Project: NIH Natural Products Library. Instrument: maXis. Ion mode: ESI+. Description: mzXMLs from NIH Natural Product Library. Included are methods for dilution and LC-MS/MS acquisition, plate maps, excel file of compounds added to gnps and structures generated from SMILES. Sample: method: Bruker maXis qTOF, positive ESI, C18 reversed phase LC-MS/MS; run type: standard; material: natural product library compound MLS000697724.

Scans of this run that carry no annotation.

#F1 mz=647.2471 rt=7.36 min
strong (>30%): 131.161 147.119 171.018 210.083 347.185 391.293 403.115 443.302 459.492 537.391 561.403 575.437 631.526 645.492

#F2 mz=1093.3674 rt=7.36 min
strong (>30%): 240.959 577.334 578.333 579.331
medium (5-30%): 240.174 242.960 398.465 409.148 410.150 411.147 412.176 569.988 577.394 580.339

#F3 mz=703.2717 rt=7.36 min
strong (>30%): 158.956 186.088 279.081 279.214 314.247 373.833 480.294 510.318 524.907 534.871 592.392 593.397 670.357 701.458

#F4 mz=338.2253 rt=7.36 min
strong (>30%): 97.105 111.115 124.117 132.044 163.149 283.960

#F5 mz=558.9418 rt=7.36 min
strong (>30%): 121.054 149.915 150.986 224.990 226.965 280.289 283.038 285.004 385.185 473.354 501.196 516.315 535.792 556.536

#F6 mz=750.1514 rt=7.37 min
strong (>30%): 693.355 709.381 710.381 711.381
medium (5-30%): 331.150 333.071 335.063 488.190 538.402 694.352 695.352 696.339 711.645 712.385

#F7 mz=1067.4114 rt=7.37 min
strong (>30%): 537.396 553.370 555.369
medium (5-30%): 158.971 265.953 504.374 535.405 538.397 539.391 551.410 552.412 554.266 554.363 556.379

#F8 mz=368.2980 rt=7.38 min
strong (>30%): 134.999 137.126 142.933 214.753 237.228 248.985 257.099 287.270 312.317 324.328 325.334 328.197 339.184
medium (5-30%): 101.137

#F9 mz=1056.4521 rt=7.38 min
strong (>30%): 537.395 538.398 539.396
medium (5-30%): 540.393

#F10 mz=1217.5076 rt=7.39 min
strong (>30%): 409.148 537.400 577.334 703.515 704.501
medium (5-30%): 240.954 337.419 415.403 433.095 578.333 591.391 667.438 705.551 709.382

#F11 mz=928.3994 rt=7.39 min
strong (>30%): 414.308 537.394 538.396
medium (5-30%): 415.311 539.393
weak (<5%): 416.311

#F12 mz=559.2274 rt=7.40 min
strong (>30%): 158.959 161.106 353.139 363.128 444.241 466.807 471.783 493.561 512.469 523.344 525.331 531.209 545.919 557.302

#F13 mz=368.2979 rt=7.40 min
strong (>30%): 133.016 161.094 184.888 192.109 193.225 257.217 269.251 274.841 308.240 314.335 325.111 327.282 330.190

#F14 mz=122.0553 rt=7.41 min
strong (>30%): 106.063 107.086

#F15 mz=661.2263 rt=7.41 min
strong (>30%): 144.925 183.950 257.147 277.165 301.208 403.070 413.324 415.329 479.814 596.451 615.454 616.447 628.403 658.547

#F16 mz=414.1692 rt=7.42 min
strong (>30%): 275.208
medium (5-30%): 101.896 136.109 191.968 250.076 257.207 264.203 274.934 276.213 281.049 319.312 374.294 386.177 412.458

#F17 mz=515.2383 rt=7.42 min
strong (>30%): 115.021 143.016
medium (5-30%): 104.998 117.021 119.021 133.030 133.102 144.021 145.006 161.026 215.181 257.242 349.253 414.304

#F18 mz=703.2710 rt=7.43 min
strong (>30%): 128.961 266.089 274.142 349.111 386.154 415.313 479.259 540.376 585.357 591.384 592.382 633.462 684.367 701.119

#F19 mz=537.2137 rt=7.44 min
strong (>30%): 369.208 443.712
medium (5-30%): 122.966 127.038 133.123 295.684 318.768 350.150 367.029 371.251 394.663 448.251 477.036 522.060

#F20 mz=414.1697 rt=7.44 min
strong (>30%): 275.210
medium (5-30%): 136.107 162.094 186.912 208.818 222.059 244.184 263.001 276.212 312.334 352.937 356.840 382.793 389.391

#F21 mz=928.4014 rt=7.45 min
strong (>30%): 414.309 537.395 538.398
medium (5-30%): 415.312 539.394

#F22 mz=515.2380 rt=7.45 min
strong (>30%): 143.017
medium (5-30%): 105.000 115.021 144.017 161.027 414.317
weak (<5%): 97.104 103.021 133.031

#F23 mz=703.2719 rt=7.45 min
strong (>30%): 177.117 226.953 228.147 233.071 234.977 261.193 471.484 479.267 535.312 574.339 575.794 591.383 592.382 619.395

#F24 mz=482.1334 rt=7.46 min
strong (>30%): 414.308
medium (5-30%): 128.142 142.071 180.949 184.979 188.912 216.978 222.985 234.041 253.222 322.043 346.784 415.303 439.346

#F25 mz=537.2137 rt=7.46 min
strong (>30%): 144.025 155.076 184.033 197.020 265.155 306.320 327.163 369.202 370.218 371.219 446.239 457.365 469.826 520.946

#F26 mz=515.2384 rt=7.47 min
strong (>30%): 143.016
medium (5-30%): 104.999 115.021 133.034 144.019 145.013 161.028 513.394
weak (<5%): 165.988 169.198 513.609

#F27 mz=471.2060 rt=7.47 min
strong (>30%): 141.921 172.114 173.119 245.090 273.256 275.231 297.259 315.140 345.158 405.307 461.306 464.569 469.296 469.572

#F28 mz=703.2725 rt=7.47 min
strong (>30%): 180.006 479.259 537.389 554.244 591.394 592.397
medium (5-30%): 149.048 158.971 227.949 364.145 396.239 480.254 533.316 657.382

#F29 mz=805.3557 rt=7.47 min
strong (>30%): 414.306 537.392
medium (5-30%): 104.996 109.101 162.933 226.947 300.207 331.091 414.773 415.300 537.437 539.397 541.376 545.886

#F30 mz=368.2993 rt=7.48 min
strong (>30%): 106.046 138.931 163.151 173.091 223.095 230.097 231.100 233.165 265.181 299.108 301.204 350.321 366.206 366.309

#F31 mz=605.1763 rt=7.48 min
strong (>30%): 134.099 537.392 538.402 603.433
medium (5-30%): 107.967 179.096 259.164 399.056 446.054 447.287 482.306 517.366 539.361 539.392

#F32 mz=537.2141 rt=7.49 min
strong (>30%): 184.982 284.251 369.209 370.211 464.999
medium (5-30%): 143.017 160.980 177.064 194.783 361.824 371.212 448.879 481.018 535.337

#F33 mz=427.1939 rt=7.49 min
strong (>30%): 153.020 182.939 239.083 311.306 317.104 348.082 354.858 359.186 368.281 397.154 425.260
medium (5-30%): 228.099

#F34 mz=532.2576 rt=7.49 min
strong (>30%): 143.017 529.364 529.396 530.380
medium (5-30%): 140.144 153.094 194.833 205.094 234.986 366.297 473.357 475.308 497.326 530.457

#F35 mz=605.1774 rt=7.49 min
strong (>30%): 537.390 538.394 539.398 603.429
medium (5-30%): 141.036 157.991 169.045 282.285 369.221 372.241 415.053 490.850 492.284 538.079

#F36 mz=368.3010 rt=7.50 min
strong (>30%): 157.914 161.129 175.144 192.029 299.059 300.110 309.173 317.686 324.337 326.328 353.888 360.897
medium (5-30%): 191.127

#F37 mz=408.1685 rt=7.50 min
strong (>30%): 164.114 222.970 250.177

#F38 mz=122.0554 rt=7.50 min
strong (>30%): 106.064 107.074

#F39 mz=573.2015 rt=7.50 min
strong (>30%): 240.953 261.110 273.131 284.805 311.283 420.084 454.331 495.141 527.376 539.299 543.360 569.574 570.406 571.333

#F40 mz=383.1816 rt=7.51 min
strong (>30%): 129.996 171.098 237.209 270.323 325.150 364.099 367.403
medium (5-30%): 197.249

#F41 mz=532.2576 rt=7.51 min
strong (>30%): 115.024 143.016 529.369
medium (5-30%): 105.000 106.989 147.089 161.025 180.944 217.186 295.179 329.268 341.158 422.371 425.231

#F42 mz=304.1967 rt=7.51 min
strong (>30%): 154.843 159.946 197.850 212.240 213.239
medium (5-30%): 119.095 148.966 215.962 291.175

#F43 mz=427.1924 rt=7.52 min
strong (>30%): 98.105 126.151 126.167 153.023 158.963 238.876 311.280 328.085 337.945 341.125
medium (5-30%): 226.955 419.831 425.354

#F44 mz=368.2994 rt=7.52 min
strong (>30%): 131.090 168.869 290.286 349.286 366.682
medium (5-30%): 188.876

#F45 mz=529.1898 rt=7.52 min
strong (>30%): 102.089 105.000 115.017 143.021 143.963 189.128 242.009 245.870 276.801 288.241 357.133 418.870 463.189 485.792

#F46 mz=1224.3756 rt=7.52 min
strong (>30%): 577.333 578.338 579.331
medium (5-30%): 186.947 240.957 409.151 410.140 411.146 580.337 704.509 709.390 710.378 711.363 712.392

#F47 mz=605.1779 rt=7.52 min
strong (>30%): 537.393 538.401
medium (5-30%): 149.041 223.143 232.973 265.969 461.772 536.507 538.314 539.391 540.402 563.317 601.721 603.407

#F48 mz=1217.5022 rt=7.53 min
strong (>30%): 577.337 703.509 704.508
medium (5-30%): 362.914 409.154 415.227 535.321 537.402 538.392 591.379 645.371 646.366 705.520 709.382

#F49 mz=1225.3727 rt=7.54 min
strong (>30%): 577.334 578.338 579.328
medium (5-30%): 242.954 252.888 409.143 410.148 411.144 537.394 577.984 580.328 709.384 711.383 712.383

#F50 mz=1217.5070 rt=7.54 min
strong (>30%): 703.509
medium (5-30%): 226.959 235.129 360.171 537.415 538.404 577.335 591.386 592.376 701.414 704.517 704.623 705.488 709.373

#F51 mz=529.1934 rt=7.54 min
strong (>30%): 104.888 104.992 109.116 125.094 143.017 144.020 161.023 245.190 382.288 472.764 478.167 483.368 484.398 512.766

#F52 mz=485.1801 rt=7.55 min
strong (>30%): 131.099 158.964 172.986 201.772 267.083 346.276 362.078 397.289 414.498 415.183 439.333 468.460 482.274 483.290

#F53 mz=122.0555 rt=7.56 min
strong (>30%): 101.401 106.066 107.072 107.624

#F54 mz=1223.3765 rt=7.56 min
strong (>30%): 409.150 577.334 579.329
medium (5-30%): 240.956 411.139 537.378 578.333 580.343 704.523 705.523 709.381 710.384 711.382 713.388

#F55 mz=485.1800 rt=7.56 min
strong (>30%): 397.195 415.289 452.141 465.308 467.358 482.793 483.269 483.347
medium (5-30%): 153.833

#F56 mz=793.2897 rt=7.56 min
strong (>30%): 128.059 220.168 234.081 236.098 251.103 265.126 279.094 281.128 388.842 425.257 537.387 617.411 707.925 760.497

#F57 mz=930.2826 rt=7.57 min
strong (>30%): 172.115 414.312 415.186 537.391 538.391
medium (5-30%): 155.833 205.085 243.936 281.935 416.195 417.175 417.332 421.220 508.844

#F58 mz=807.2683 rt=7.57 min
strong (>30%): 143.014 158.960 184.886 189.082 226.951 279.081 296.248 297.125 369.191 537.397 538.403 538.449 591.407 759.372

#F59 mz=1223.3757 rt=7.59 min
strong (>30%): 577.335 578.335 579.329 580.344 704.507 709.377
medium (5-30%): 356.164 537.415 538.402 703.500 705.519 710.382 711.380 712.381

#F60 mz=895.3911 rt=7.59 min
strong (>30%): 537.394
medium (5-30%): 212.775 538.398 539.402
weak (<5%): 121.100 136.825 167.092 226.192 227.949 245.100 305.110 385.200 392.819 440.235

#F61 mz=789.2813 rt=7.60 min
strong (>30%): 107.967 108.081 158.967 226.986 251.093 261.078 279.079 279.104 289.155 297.050 337.098 383.990 409.211 703.483

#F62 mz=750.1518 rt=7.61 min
strong (>30%): 709.377 710.379 711.378 712.380
medium (5-30%): 387.210 471.159 653.327 655.319 693.342 694.360 695.350 696.350
weak (<5%): 388.225 713.390

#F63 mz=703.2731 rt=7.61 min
strong (>30%): 591.387
medium (5-30%): 107.971 145.104 158.962 245.099 274.781 300.786 345.099 367.142 439.182 441.208 592.393 684.835 699.449

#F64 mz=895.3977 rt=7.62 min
strong (>30%): 537.392 538.393
medium (5-30%): 128.022 217.104 218.108 247.166 305.097 316.278 385.166 450.672 525.484 537.208 537.294 539.392

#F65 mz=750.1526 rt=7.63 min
strong (>30%): 709.377 710.381 711.377
medium (5-30%): 653.317 693.347 694.343 695.348 712.380
weak (<5%): 696.342 697.343 713.380

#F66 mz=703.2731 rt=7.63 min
strong (>30%): 367.172 375.175 479.255 591.391 592.391 699.982 700.957
medium (5-30%): 284.875 343.149 387.946 461.251 507.312 669.422 699.438

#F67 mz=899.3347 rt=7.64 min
strong (>30%): 537.393 538.396
medium (5-30%): 158.966 164.951 217.108 320.861 346.794 353.101 385.238 401.469 427.989 536.597 539.389 540.402

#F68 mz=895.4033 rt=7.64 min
strong (>30%): 537.394 538.397
medium (5-30%): 107.969 108.091 135.006 156.958 217.114 268.849 269.087 361.694 370.204 399.219 410.995 539.387

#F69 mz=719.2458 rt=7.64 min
strong (>30%): 107.969 184.895 190.114 197.078 226.950 243.947 282.104 295.121 301.162 448.866 468.334 535.090 537.387 589.339

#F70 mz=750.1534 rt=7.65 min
strong (>30%): 693.348 709.376 710.382 711.379
medium (5-30%): 487.187 521.225 653.311 694.345 695.342 712.381
weak (<5%): 447.151 655.312

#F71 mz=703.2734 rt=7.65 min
strong (>30%): 226.954 243.948 385.184 479.252 480.273 591.374 592.399 593.382
medium (5-30%): 181.046 201.916 303.131 425.133 699.461 700.481

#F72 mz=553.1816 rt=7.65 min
strong (>30%): 106.948 161.154 279.989 298.341 299.359 326.393 367.307 387.234 449.242 550.620 551.050 551.630
medium (5-30%): 203.015 551.532

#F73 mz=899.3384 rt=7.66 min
strong (>30%): 537.393 538.397
medium (5-30%): 185.136 217.098 226.959 270.975 385.253 387.132 393.900 405.010 430.914 449.212 539.394 648.072

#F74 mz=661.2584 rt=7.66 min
strong (>30%): 118.089 174.029 184.886 202.046 221.238 221.976 252.878 345.203 370.400 495.247 495.284 599.462 649.430 658.511

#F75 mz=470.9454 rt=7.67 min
strong (>30%): 116.049 117.058 172.118 173.122 174.032 174.105 184.884 184.982 248.059 289.090
medium (5-30%): 113.057 204.089 252.185 370.879

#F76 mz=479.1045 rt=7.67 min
strong (>30%): 166.031 173.114 177.088 205.202 233.037 255.891 312.703 342.254 343.216 386.146 386.873 399.311 435.304 476.424

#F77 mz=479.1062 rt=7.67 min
strong (>30%): 131.044 184.893 213.961 222.104 243.122 253.049 269.228 274.033 292.794 398.822 435.010 476.189 476.311 477.324

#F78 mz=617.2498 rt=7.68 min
strong (>30%): 169.947 170.945 188.037 216.984 240.960 242.951 331.138 411.154 561.377 577.327 585.410 592.118 615.140 615.466

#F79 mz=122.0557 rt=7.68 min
strong (>30%): 106.066 107.072 108.074 120.077

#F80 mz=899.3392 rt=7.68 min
strong (>30%): 537.389 538.395
medium (5-30%): 158.970 199.166 217.101 256.283 283.273 344.131 361.438 385.224 387.273 520.529 540.393 575.288

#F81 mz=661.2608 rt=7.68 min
strong (>30%): 107.965 165.926 243.939 252.875 265.042 298.874 301.163 309.124 365.190 496.262 520.266 624.851 627.854 658.419

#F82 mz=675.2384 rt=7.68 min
strong (>30%): 135.002 158.964 184.893 202.984 258.073 261.084 276.060 283.132 484.547 497.921 537.380 541.413 635.257 673.359

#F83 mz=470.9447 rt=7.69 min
strong (>30%): 116.052 128.137 140.146 172.114 178.918 224.874 226.213 368.346 457.289 468.348 469.393
medium (5-30%): 172.136 173.117 184.896

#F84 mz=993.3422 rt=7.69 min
strong (>30%): 158.966 197.981 226.914 226.949 230.985 285.834 311.937 480.279 495.854 496.280 537.391 538.396 703.525 747.734

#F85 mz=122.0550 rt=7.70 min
strong (>30%): 106.065 107.070 108.068

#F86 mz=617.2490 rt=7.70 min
strong (>30%): 168.947 196.930 209.117 240.966 242.956 243.944 254.130 283.249 355.082 359.061 375.349 401.760 409.143 615.419

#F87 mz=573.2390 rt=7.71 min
strong (>30%): 140.071 184.887 237.135 337.137 346.794 371.167 372.171 427.310 463.248 485.239 490.880 529.410 540.833 570.391

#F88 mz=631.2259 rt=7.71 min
strong (>30%): 96.922 226.950 292.855 371.262 376.314 453.936 486.335 503.086 590.036 628.406 628.676 628.886 629.161 629.334

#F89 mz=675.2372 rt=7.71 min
strong (>30%): 127.139 129.973 158.971 226.955 241.146 260.746 334.835 346.791 353.101 455.188 537.386 552.242 569.374 642.404

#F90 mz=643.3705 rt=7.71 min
strong (>30%): 118.992 121.012 123.012 137.009 153.014 161.012 256.065 283.263 284.272 285.265 290.964 407.296 421.177 640.937

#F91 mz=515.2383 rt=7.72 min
strong (>30%): 115.019 133.032 143.016 202.103
medium (5-30%): 95.101 128.144 129.992 144.020 145.011 161.035 167.072 297.080 503.234 512.311
